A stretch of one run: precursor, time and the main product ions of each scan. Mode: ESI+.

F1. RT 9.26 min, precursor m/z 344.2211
> Masse 158.9479, Int. 22.81
> Masse 206.8891, Int. 17.81
> Masse 231.1714, Int. 22.81
> Masse 283.1901, Int. 15.62
> Masse 285.1982, Int. 33.45
> Masse 296.9042, Int. 15.62
> Masse 327.2032, Int. 100.00
> Masse 328.1971, Int. 51.86
> Masse 329.2066, Int. 25.32
> Masse 344.2227, Int. 41.26

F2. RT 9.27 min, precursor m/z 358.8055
> Masse 188.9074, Int. 22.44
> Masse 189.0510, Int. 30.13
> Masse 190.8982, Int. 100.00
> Masse 208.9057, Int. 17.31
> Masse 238.1450, Int. 3.52
> Masse 273.0003, Int. 11.54

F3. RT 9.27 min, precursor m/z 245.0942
> Masse 203.9854, Int. 100.00
> Masse 220.8844, Int. 22.22
> Masse 221.0003, Int. 91.37

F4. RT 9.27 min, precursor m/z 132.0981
> Masse 86.0962, Int. 21.31
> Masse 97.0082, Int. 24.21
> Masse 115.9638, Int. 25.27
> Masse 120.0276, Int. 21.31
> Masse 132.0995, Int. 100.00

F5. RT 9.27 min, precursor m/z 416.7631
> Masse 80.9483, Int. 100.00
> Masse 140.9580, Int. 36.35
> Masse 185.8859, Int. 28.10
> Masse 190.9076, Int. 44.61
> Masse 205.1134, Int. 35.93
> Masse 349.1870, Int. 36.77
> Masse 354.9759, Int. 35.53
> Masse 389.1587, Int. 35.93
> Masse 399.2242, Int. 46.67
> Masse 414.3234, Int. 38.02

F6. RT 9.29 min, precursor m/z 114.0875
> Masse 113.0628, Int. 4.67
> Masse 114.0554, Int. 17.76
> Masse 114.0907, Int. 100.00

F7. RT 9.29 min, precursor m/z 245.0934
> Masse 107.9685, Int. 100.00
> Masse 133.0324, Int. 87.68
> Masse 159.0059, Int. 64.65

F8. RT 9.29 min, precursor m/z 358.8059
> Masse 132.9918, Int. 93.84
> Masse 190.9003, Int. 57.56
> Masse 190.9116, Int. 67.27
> Masse 190.9644, Int. 65.50
> Masse 198.9987, Int. 73.48
> Masse 200.9869, Int. 51.35
> Masse 203.1424, Int. 65.50
> Masse 329.9396, Int. 71.71
> Masse 357.1562, Int. 73.48
> Masse 357.2309, Int. 100.00

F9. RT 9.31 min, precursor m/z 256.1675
> Masse 89.0592, Int. 17.66
> Masse 132.9931, Int. 14.89
> Masse 133.0863, Int. 46.17
> Masse 151.0959, Int. 17.66
> Masse 177.1095, Int. 14.47
> Masse 207.1684, Int. 12.34
> Masse 228.1129, Int. 11.28
> Masse 239.1487, Int. 100.00
> Masse 240.1508, Int. 17.02
> Masse 256.1704, Int. 24.68

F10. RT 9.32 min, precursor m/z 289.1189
> Masse 261.1663, Int. 14.98
> Masse 289.1232, Int. 100.00

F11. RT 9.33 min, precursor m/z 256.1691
> Masse 90.9727, Int. 5.25
> Masse 120.9874, Int. 5.50
> Masse 177.1103, Int. 4.32
> Masse 221.1398, Int. 3.64
> Masse 239.1480, Int. 100.00
> Masse 240.1497, Int. 14.12
> Masse 241.1530, Int. 6.09
> Masse 242.7752, Int. 2.03
> Masse 251.9224, Int. 7.53
> Masse 254.2495, Int. 15.06

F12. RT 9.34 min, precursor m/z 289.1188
> Masse 123.0486, Int. 55.20
> Masse 157.1208, Int. 91.66
> Masse 184.8857, Int. 67.71
> Masse 219.2574, Int. 36.46
> Masse 222.9865, Int. 100.00
> Masse 231.0471, Int. 18.74
> Masse 231.1107, Int. 11.46
> Masse 234.0896, Int. 18.74
> Masse 242.8407, Int. 50.00
> Masse 244.1176, Int. 30.20

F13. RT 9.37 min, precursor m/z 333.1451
> Masse 180.9195, Int. 25.56
> Masse 223.9519, Int. 18.55
> Masse 265.1062, Int. 7.02
> Masse 273.1724, Int. 20.23
> Masse 286.8838, Int. 18.55
> Masse 331.1644, Int. 15.73
> Masse 331.2057, Int. 100.00

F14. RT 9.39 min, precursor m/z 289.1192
> Masse 184.8888, Int. 63.11
> Masse 206.1216, Int. 64.08
> Masse 219.2108, Int. 54.37
> Masse 228.2322, Int. 100.00
> Masse 242.8504, Int. 42.72

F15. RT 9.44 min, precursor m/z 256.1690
> Masse 151.0930, Int. 16.26
> Masse 173.1372, Int. 15.38
> Masse 177.1141, Int. 11.19
> Masse 228.0312, Int. 6.82
> Masse 239.1475, Int. 100.00

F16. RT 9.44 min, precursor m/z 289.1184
> Masse 168.9181, Int. 22.50
> Masse 222.9699, Int. 98.74
> Masse 265.8888, Int. 77.50
> Masse 272.9751, Int. 100.00

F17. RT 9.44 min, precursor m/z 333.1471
> Masse 107.9636, Int. 28.49
> Masse 163.9017, Int. 13.95
> Masse 164.9044, Int. 21.80
> Masse 165.0684, Int. 18.03
> Masse 190.9681, Int. 18.31
> Masse 271.2010, Int. 26.17
> Masse 285.9070, Int. 18.90
> Masse 287.1507, Int. 18.90
> Masse 331.2054, Int. 100.00

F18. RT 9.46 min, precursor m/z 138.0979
> Masse 97.0859, Int. 21.88
> Masse 110.0672, Int. 25.00
> Masse 138.1014, Int. 100.00

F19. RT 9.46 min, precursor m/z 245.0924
> Masse 107.0092, Int. 12.62
> Masse 182.9697, Int. 7.90
> Masse 221.1477, Int. 4.02
> Masse 243.2753, Int. 2.08
> Masse 245.0963, Int. 100.00

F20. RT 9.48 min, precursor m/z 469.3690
> Masse 115.1136, Int. 100.00
> Masse 133.0855, Int. 47.10
> Masse 134.9988, Int. 67.09
> Masse 164.9037, Int. 44.53
> Masse 178.9071, Int. 52.26
> Masse 232.1032, Int. 50.99
> Masse 254.8888, Int. 50.35
> Masse 255.1423, Int. 45.16
> Masse 269.0609, Int. 49.68
> Masse 466.7899, Int. 56.78

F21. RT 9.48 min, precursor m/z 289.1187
> Masse 234.9788, Int. 77.21
> Masse 242.8549, Int. 54.36
> Masse 245.8858, Int. 100.00
> Masse 273.1230, Int. 67.42
> Masse 287.1081, Int. 80.43
> Masse 287.1449, Int. 91.33

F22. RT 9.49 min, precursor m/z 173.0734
> Masse 109.9713, Int. 18.71
> Masse 116.9764, Int. 27.22
> Masse 130.0279, Int. 26.54
> Masse 173.0749, Int. 100.00

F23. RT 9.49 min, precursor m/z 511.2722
> Masse 117.0926, Int. 15.49
> Masse 121.1050, Int. 25.17
> Masse 142.9370, Int. 100.00
> Masse 143.9347, Int. 15.98
> Masse 160.9472, Int. 15.73
> Masse 243.0439, Int. 16.22
> Masse 290.8214, Int. 15.73
> Masse 306.8910, Int. 15.73
> Masse 405.2211, Int. 16.22
> Masse 511.2759, Int. 61.04

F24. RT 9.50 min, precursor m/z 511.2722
> Masse 142.9378, Int. 100.00
> Masse 144.9346, Int. 15.41
> Masse 163.9641, Int. 10.37
> Masse 190.9058, Int. 13.20
> Masse 304.2547, Int. 7.65
> Masse 445.9788, Int. 8.06
> Masse 469.3784, Int. 22.06
> Masse 489.7774, Int. 8.26
> Masse 490.8091, Int. 7.55
> Masse 511.2747, Int. 16.11

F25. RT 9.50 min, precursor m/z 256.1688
> Masse 133.0832, Int. 16.96
> Masse 140.1486, Int. 10.77
> Masse 151.0948, Int. 9.99
> Masse 177.0838, Int. 8.01
> Masse 216.1142, Int. 11.43
> Masse 239.1137, Int. 10.38
> Masse 239.1487, Int. 100.00
> Masse 240.1288, Int. 9.33
> Masse 240.1519, Int. 10.91
> Masse 249.9581, Int. 10.25

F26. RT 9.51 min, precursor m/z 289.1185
> Masse 242.2443, Int. 100.00
> Masse 243.9837, Int. 75.37
> Masse 265.8830, Int. 32.31
> Masse 287.1729, Int. 67.69

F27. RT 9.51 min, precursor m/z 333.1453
> Masse 210.9674, Int. 64.63
> Masse 331.1833, Int. 69.82
> Masse 331.2149, Int. 100.00
> Masse 331.2492, Int. 62.90

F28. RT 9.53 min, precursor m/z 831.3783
> Masse 189.0425, Int. 11.05
> Masse 221.1438, Int. 7.56
> Masse 268.9774, Int. 6.69
> Masse 502.3386, Int. 8.00
> Masse 663.4857, Int. 100.00
> Masse 664.4793, Int. 56.45
> Masse 733.9105, Int. 8.29
> Masse 783.1848, Int. 6.84
> Masse 792.9887, Int. 7.78
> Masse 827.5129, Int. 7.06

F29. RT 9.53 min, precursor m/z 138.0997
> Masse 121.0622, Int. 16.02
> Masse 136.1042, Int. 4.35
> Masse 138.1012, Int. 100.00

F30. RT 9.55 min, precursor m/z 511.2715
> Masse 90.9754, Int. 5.25
> Masse 142.9373, Int. 100.00
> Masse 160.9500, Int. 6.82
> Masse 162.1320, Int. 4.74
> Masse 216.9279, Int. 6.04
> Masse 240.1179, Int. 6.99
> Masse 306.8914, Int. 5.19
> Masse 308.7892, Int. 4.51
> Masse 378.2879, Int. 6.37
> Masse 469.3761, Int. 14.55

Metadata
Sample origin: Homo sapiens
Instrument: maXis
Sample: method: C18 reverse phase, ESI positive, maXis; extract: ethanol-water 1:1; clinical group: healthy; material: facial skin swab
Title: Shiseido skin samples
